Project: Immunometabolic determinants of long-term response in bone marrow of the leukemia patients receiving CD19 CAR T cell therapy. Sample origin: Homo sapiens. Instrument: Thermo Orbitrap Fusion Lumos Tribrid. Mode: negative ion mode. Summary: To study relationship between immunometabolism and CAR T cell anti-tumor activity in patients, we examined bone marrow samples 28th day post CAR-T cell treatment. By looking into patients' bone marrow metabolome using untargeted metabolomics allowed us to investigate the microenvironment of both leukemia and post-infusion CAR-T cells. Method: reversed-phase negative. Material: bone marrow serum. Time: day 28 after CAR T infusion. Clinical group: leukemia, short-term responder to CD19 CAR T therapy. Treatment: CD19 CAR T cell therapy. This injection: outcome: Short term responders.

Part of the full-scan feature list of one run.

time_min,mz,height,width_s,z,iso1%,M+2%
13.21,767.543,2.1e5,19,-,-,-
13.22,532.300,7.9e5,12,-,-,-
13.22,285.989,7.2e5,15,-,-,-
13.22,362.875,6.0e5,26,1,26,-
13.22,569.362,4.0e5,19,-,-,-
13.22,482.261,2.2e5,9,-,-,-
13.22,273.134,2.2e5,16,-,-,-
13.23,187.942,1.0e6,17,-,-,-
13.23,224.062,5.7e5,12,-,-,-
13.23,564.331,4.9e5,13,1,30,-
13.23,242.944,2.2e5,20,-,-,-
13.24,178.297,9.9e5,5,-,-,-
13.26,676.306,3.5e5,12,-,-,-
13.26,647.405,2.3e5,9,-,-,-
13.27,129.936,6.9e5,16,-,-,-
13.27,173.926,5.2e5,15,-,-,-
13.27,248.080,4.8e5,17,-,-,-
13.27,178.957,4.2e5,9,-,-,-
13.27,280.938,3.3e5,8,-,-,-
13.27,630.301,2.6e5,7,-,-,-
13.27,232.952,2.6e5,11,-,-,-
13.28,254.939,2.2e5,6,-,-,-
13.29,557.321,3.9e5,17,-,-,-
13.29,299.919,3.0e5,16,-,-,-
13.30,204.957,1.1e6,11,-,-,-
13.30,1061.679,9.0e5,9,1,72,28
13.30,184.950,5.6e5,12,-,-,-
13.30,714.278,3.5e5,9,-,-,-
13.30,326.188,3.0e5,18,-,-,-
13.31,715.278,3.2e5,9,1,61,-
13.31,348.001,3.2e5,36,-,-,-
13.31,641.259,2.8e5,13,-,-,-
13.32,580.235,3.1e5,13,-,-,-
13.32,708.244,3.0e5,10,-,-,-
13.32,203.937,2.6e5,30,-,-,-
13.33,136.984,2.8e5,19,-,-,-
13.33,158.951,2.7e5,11,-,-,-
13.34,685.254,1.0e6,16,-,-,-
13.34,634.334,8.5e5,11,1,36,-
13.34,640.256,7.8e5,15,-,-,-
13.34,128.975,6.9e5,18,-,-,-
13.34,556.318,5.1e5,14,-,-,-
13.34,687.264,2.6e5,13,-,-,-
13.34,558.316,2.3e5,9,-,-,-
13.35,256.955,9.3e5,17,-,-,-
13.35,281.248,3.7e5,11,-,-,-
13.35,335.891,2.4e5,20,-,-,-
13.35,289.886,2.2e5,14,-,-,-
13.36,625.233,2.9e5,12,-,-,-
13.36,638.277,2.4e5,26,-,-,-
13.36,379.190,2.0e5,19,-,-,-
13.37,349.867,2.8e5,17,-,-,-
13.37,686.260,9.5e5,14,-,-,-
13.38,619.290,1.0e6,16,1,34,-
13.38,338.859,8.7e5,17,-,-,-
13.38,339.857,6.4e5,16,-,-,-
13.39,711.270,7.2e5,11,-,-,-
13.39,712.276,6.2e5,12,1,35,-
13.39,666.272,5.0e5,13,1,38,-
13.39,128.878,5.0e5,14,-,-,-
13.41,310.855,2.5e5,22,-,-,-
13.41,329.828,2.3e5,13,-,-,-
13.42,170.871,7.5e5,15,-,-,-
13.42,152.979,4.0e5,22,-,-,-
13.42,138.907,2.7e5,15,-,-,-
13.43,386.841,2.7e5,13,-,-,-
13.43,334.864,2.5e5,13,-,-,-
13.43,187.929,2.4e5,15,-,-,-
13.43,162.983,2.3e5,57,-,-,-
13.43,326.903,2.1e5,14,-,-,-
13.43,484.790,2.1e5,13,1,51,56
13.44,136.910,7.9e5,16,-,-,-
13.44,335.862,2.6e5,14,-,-,-
13.44,257.913,2.1e5,19,-,-,-
13.45,180.900,1.2e6,16,-,-,-
13.45,126.881,7.6e5,14,-,-,-
13.45,258.916,3.7e5,17,-,-,-
13.45,309.857,3.5e5,20,-,-,-
13.45,321.872,2.3e5,18,-,-,-
13.46,102.949,1.5e6,19,-,-,-
13.46,320.887,6.4e5,18,-,-,-
13.46,326.830,6.1e5,11,-,-,-
13.46,162.839,5.2e5,15,-,-,-
13.46,160.842,5.2e5,16,-,-,-
13.46,172.868,5.0e5,14,-,-,-
13.46,385.833,2.5e5,15,-,-,-
13.46,240.911,2.1e5,17,-,-,-
13.47,182.897,4.1e5,15,-,-,-
13.47,340.836,3.3e5,14,-,-,-
13.47,144.943,3.2e5,18,-,-,-
13.47,275.880,2.7e5,18,-,-,-
13.48,134.865,9.0e5,15,-,-,-
13.48,375.843,4.6e5,16,-,-,-
13.48,521.774,4.3e5,13,1,24,43
13.49,305.861,3.4e5,16,-,-,-
13.49,105.936,2.7e5,18,-,-,-
13.49,231.871,2.7e5,19,-,-,-
13.49,328.829,2.0e5,15,-,-,-
13.50,132.868,1.1e6,13,-,-,-
13.50,178.978,8.0e5,22,-,-,-
